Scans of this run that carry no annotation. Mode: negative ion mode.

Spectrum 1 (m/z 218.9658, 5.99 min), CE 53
61.9884: 789, 68.9958: 999, 91.9922: 365, 201.8656: 183

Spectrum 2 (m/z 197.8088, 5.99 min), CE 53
52.9362: 246, 55.0031: 279, 61.9884: 999, 91.9907: 506, 98.9603: 248, 162.8406: 857

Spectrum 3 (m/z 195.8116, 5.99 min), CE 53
61.9884: 546, 69.9557: 365, 91.9922: 864, 160.8437: 999

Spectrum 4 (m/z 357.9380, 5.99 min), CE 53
61.9884: 999, 76.9498: 87, 91.9922: 262, 208.1458: 88

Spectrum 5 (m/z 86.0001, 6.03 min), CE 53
56.8751: 52, 60.3368: 60, 86.0001: 999

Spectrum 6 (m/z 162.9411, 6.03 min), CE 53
60.3374: 20, 61.9883: 999, 70.9733: 21, 93.1661: 32, 107.6411: 25, 158.5378: 24

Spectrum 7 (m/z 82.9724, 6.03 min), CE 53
61.6011: 990, 66.7192: 900, 71.0994: 948, 73.4873: 890, 79.0019: 959, 81.1842: 999

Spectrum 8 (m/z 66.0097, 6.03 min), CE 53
59.4270: 14, 66.0098: 999

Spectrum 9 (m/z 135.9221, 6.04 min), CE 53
61.9883: 999, 66.8962: 59, 127.9306: 71

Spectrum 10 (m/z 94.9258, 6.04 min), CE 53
66.4162: 434, 91.9931: 999, 94.9259: 931

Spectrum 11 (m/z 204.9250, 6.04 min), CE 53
50.3376: 48, 51.4778: 58, 55.6350: 62, 61.9883: 999, 84.3769: 77, 91.9913: 140, 114.7924: 89, 147.1658: 73, 149.2556: 70, 177.3142: 69

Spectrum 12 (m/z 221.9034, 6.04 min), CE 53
50.9218: 526, 64.0536: 748, 91.9928: 995, 99.9267: 862, 118.9015: 746, 180.1492: 999, 190.9799: 854, 198.0143: 667

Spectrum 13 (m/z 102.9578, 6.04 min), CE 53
56.0951: 467, 59.0140: 901, 61.9887: 999, 64.5941: 437, 65.6465: 483, 68.7848: 430, 69.5829: 446, 73.5272: 503, 82.0160: 454, 82.1370: 571

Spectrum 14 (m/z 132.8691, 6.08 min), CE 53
68.9959: 696, 71.0140: 89, 72.9936: 99, 115.0054: 130, 132.8692: 999

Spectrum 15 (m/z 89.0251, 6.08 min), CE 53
54.1258: 93, 62.6694: 109, 64.4275: 109, 72.2469: 115, 76.5156: 115, 79.4103: 111, 89.0250: 999

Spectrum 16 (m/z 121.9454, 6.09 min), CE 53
50.8360: 25, 53.4100: 24, 61.9883: 999, 82.5798: 24, 86.3301: 25, 86.4947: 27, 91.9912: 43, 97.7582: 24, 112.4287: 25, 116.0753: 27

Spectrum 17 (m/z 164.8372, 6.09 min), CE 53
61.9883: 999, 81.8823: 270, 91.9908: 464, 153.0012: 326, 164.8380: 974

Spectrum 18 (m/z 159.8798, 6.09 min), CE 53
54.4971: 339, 61.9886: 999, 62.1335: 376, 64.1440: 364, 98.8881: 611, 99.3606: 475, 103.6933: 427, 111.4959: 460, 146.6490: 405, 148.1954: 458

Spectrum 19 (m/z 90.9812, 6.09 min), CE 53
52.0053: 812, 55.8662: 817, 56.0032: 893, 62.5320: 964, 71.1127: 999, 75.6327: 926, 79.5445: 853

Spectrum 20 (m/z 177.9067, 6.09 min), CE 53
61.9884: 999, 91.9902: 374, 101.0270: 196, 165.6776: 152

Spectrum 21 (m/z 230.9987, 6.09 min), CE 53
58.3949: 167, 68.9958: 999, 73.8056: 182, 83.3499: 166, 84.0412: 164, 88.8910: 189, 89.8477: 167, 90.4615: 176, 116.3068: 171, 226.4296: 207

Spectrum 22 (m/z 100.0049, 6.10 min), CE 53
50.2326: 217, 50.5672: 238, 50.7331: 225, 52.4406: 231, 53.4423: 227, 65.0775: 269, 67.1329: 307, 72.9934: 999, 91.9896: 676, 94.6996: 276

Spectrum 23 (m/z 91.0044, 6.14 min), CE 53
67.6013: 858, 80.6592: 788, 82.9115: 952, 89.3747: 999

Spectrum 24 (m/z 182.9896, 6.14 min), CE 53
68.9958: 999, 112.9871: 258

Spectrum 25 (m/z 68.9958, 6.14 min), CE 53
57.6724: 945, 58.5796: 999

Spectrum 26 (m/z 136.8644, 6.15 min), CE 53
65.9986: 253, 80.8975: 156, 80.9656: 172, 136.8643: 999

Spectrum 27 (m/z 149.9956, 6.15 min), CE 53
83.7149: 838, 108.0208: 999

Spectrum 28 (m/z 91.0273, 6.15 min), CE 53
53.8905: 760, 57.2099: 714, 81.8300: 999

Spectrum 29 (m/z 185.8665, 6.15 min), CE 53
61.9885: 999, 66.0496: 263, 91.9923: 454, 102.9073: 319, 112.8612: 328, 134.8976: 340, 139.8744: 567

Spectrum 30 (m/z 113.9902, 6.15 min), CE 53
53.4596: 662, 57.1082: 652, 61.3338: 737, 68.3732: 725, 69.9994: 999

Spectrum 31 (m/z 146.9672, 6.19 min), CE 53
61.9883: 999

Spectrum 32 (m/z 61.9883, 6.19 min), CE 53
61.9884: 999

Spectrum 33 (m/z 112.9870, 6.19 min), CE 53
68.9959: 999, 112.9871: 42

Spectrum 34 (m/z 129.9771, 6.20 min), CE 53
50.2571: 55, 51.8391: 57, 52.4905: 65, 61.9884: 999, 82.6112: 72, 85.6406: 82, 99.5776: 75, 103.7682: 73

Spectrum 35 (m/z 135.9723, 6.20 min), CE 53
50.9371: 62, 61.9883: 999, 69.9803: 65, 91.9928: 133, 135.9724: 201

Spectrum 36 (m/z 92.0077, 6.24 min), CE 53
59.8854: 843, 60.2062: 891, 62.4662: 999, 64.9616: 946, 83.1116: 931

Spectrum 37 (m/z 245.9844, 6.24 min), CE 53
61.9883: 999

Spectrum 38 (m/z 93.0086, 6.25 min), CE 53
65.0146: 696, 65.9985: 210, 71.8796: 199, 93.0103: 999

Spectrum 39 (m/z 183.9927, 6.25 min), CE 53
62.8893: 40, 68.9958: 999, 69.9992: 429, 91.9912: 41, 107.0416: 38, 112.9869: 64, 113.9902: 200, 137.9059: 60

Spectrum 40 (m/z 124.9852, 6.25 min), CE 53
61.9884: 999, 75.9144: 26, 96.9610: 30, 116.9978: 30

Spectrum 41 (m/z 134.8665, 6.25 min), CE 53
65.0145: 144, 92.0263: 231, 133.0364: 66, 134.8669: 999

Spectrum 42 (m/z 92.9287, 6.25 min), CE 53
64.0069: 392, 65.0146: 999, 66.0099: 346, 66.9102: 322, 92.9288: 940

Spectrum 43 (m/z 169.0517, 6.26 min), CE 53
52.9157: 426, 63.0144: 583, 67.0188: 558, 79.9582: 699, 83.0143: 684, 85.0305: 999, 91.9932: 731, 169.0519: 589

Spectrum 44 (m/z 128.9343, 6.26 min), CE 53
51.3912: 165, 53.0695: 155, 54.8890: 160, 68.4957: 156, 68.6014: 167, 68.9327: 166, 84.9438: 999

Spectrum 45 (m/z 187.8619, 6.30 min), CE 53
61.9884: 999, 91.9915: 26, 141.8694: 665, 159.8799: 446, 160.9366: 30, 187.8632: 65

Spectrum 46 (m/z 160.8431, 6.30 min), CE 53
75.0446: 51, 91.9926: 66, 108.8631: 47, 160.8433: 999

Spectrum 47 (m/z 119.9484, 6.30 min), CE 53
61.9883: 999

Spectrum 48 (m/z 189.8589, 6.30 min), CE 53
58.0235: 24, 61.9883: 999, 91.9883: 38, 91.9932: 29, 143.8666: 509, 161.8770: 356, 189.8587: 64

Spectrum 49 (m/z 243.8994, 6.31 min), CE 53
61.9884: 999, 70.0778: 58, 91.9921: 101, 107.8881: 60

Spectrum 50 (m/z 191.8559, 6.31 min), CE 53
61.9883: 999, 67.8928: 128, 78.0831: 125, 84.0679: 124, 145.8641: 444, 163.8741: 151

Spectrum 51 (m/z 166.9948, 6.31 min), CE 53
68.9958: 999, 70.8577: 303, 90.8809: 353, 91.9897: 487, 101.3083: 375

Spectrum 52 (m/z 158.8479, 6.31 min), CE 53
61.9464: 450, 91.9913: 999, 107.1310: 455, 119.9842: 520, 125.9087: 492, 151.1595: 518, 158.8488: 716

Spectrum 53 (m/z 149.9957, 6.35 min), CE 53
83.9323: 278, 91.9908: 348, 106.0060: 391, 149.9958: 999

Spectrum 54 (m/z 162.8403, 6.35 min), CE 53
61.9883: 999, 70.9514: 23, 123.8868: 20, 162.8406: 457

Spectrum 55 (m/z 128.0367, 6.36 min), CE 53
50.8378: 67, 57.3213: 72, 65.7876: 84, 83.2985: 86, 86.5935: 98, 125.8116: 94, 128.0366: 999

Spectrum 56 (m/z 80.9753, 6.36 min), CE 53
52.0512: 679, 54.0275: 853, 69.7810: 999

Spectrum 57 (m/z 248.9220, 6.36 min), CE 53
51.3202: 71, 51.7798: 63, 56.6405: 72, 61.9884: 345, 99.9269: 999, 115.9220: 124, 125.5271: 86, 152.2115: 92

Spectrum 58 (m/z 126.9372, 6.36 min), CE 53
59.0609: 128, 82.9467: 999, 88.9362: 127

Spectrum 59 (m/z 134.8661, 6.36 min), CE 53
65.0145: 80, 67.0366: 50, 91.9906: 127, 92.0264: 176, 134.8669: 999

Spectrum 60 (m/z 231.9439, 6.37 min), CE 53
54.0624: 24, 58.0039: 25, 61.9884: 999, 82.0000: 21, 99.9267: 136, 146.9678: 28, 152.0710: 24

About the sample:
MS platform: Thermo Q Exactive Orbitrap
Run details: run type: blank
Title: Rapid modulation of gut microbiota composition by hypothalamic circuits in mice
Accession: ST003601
